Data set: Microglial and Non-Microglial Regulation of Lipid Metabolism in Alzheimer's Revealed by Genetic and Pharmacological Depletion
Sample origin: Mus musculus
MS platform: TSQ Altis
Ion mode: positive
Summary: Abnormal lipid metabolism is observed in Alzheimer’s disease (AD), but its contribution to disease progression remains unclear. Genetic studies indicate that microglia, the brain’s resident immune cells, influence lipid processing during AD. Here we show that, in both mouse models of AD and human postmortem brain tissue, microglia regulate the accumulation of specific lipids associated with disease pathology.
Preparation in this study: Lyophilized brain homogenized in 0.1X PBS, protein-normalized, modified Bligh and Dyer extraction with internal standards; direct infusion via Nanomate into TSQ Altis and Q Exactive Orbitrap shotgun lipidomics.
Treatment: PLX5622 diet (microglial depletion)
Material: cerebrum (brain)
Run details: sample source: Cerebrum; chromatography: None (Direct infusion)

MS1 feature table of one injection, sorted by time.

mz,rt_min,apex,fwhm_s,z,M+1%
936.9,6.72,3.1e5,16,-,-
978.0,6.72,3.0e5,26,-,-
996.5,6.72,2.9e5,45,-,-
931.0,6.72,2.7e5,38,-,-
983.9,6.72,2.3e5,9,-,-
636.5,6.72,2.2e5,24,-,-
922.5,6.73,3.2e5,19,-,-
744.9,6.73,3.0e5,7,-,-
662.8,6.73,2.7e5,9,-,-
999.0,6.73,2.3e5,7,-,-
610.8,6.73,2.2e5,16,-,-
937.4,6.75,3.3e5,11,-,-
705.2,6.75,2.9e5,6,-,-
917.3,6.75,2.7e5,10,-,-
958.6,6.75,2.7e5,21,-,-
985.2,6.75,2.7e5,17,-,-
989.3,6.75,2.6e5,10,-,-
615.8,6.75,2.3e5,14,-,-
664.0,6.75,2.1e5,22,-,-
942.1,6.76,2.8e5,6,-,-
932.1,6.76,2.6e5,14,-,-
606.5,6.76,2.5e5,18,-,-
611.2,6.76,2.1e5,10,1,61
985.9,6.77,2.8e5,139,-,-
643.4,6.77,2.5e5,37,-,-
901.1,6.77,2.5e5,4,-,-
627.0,6.79,2.6e5,30,1,64
951.2,6.79,2.6e5,29,-,-
660.9,6.79,2.3e5,14,-,-
625.8,6.79,2.0e5,20,-,-
997.7,6.80,2.7e5,38,-,-
994.2,6.80,2.5e5,6,-,-
659.9,6.80,2.1e5,9,-,-
606.9,6.80,1.6e5,4,-,-
881.7,6.81,3.2e5,42,-,-
941.3,6.81,3.1e5,14,-,-
970.8,6.81,3.1e5,54,-,-
925.8,6.81,3.0e5,8,-,-
639.4,6.81,3.0e5,30,-,-
644.6,6.81,2.2e5,27,-,-
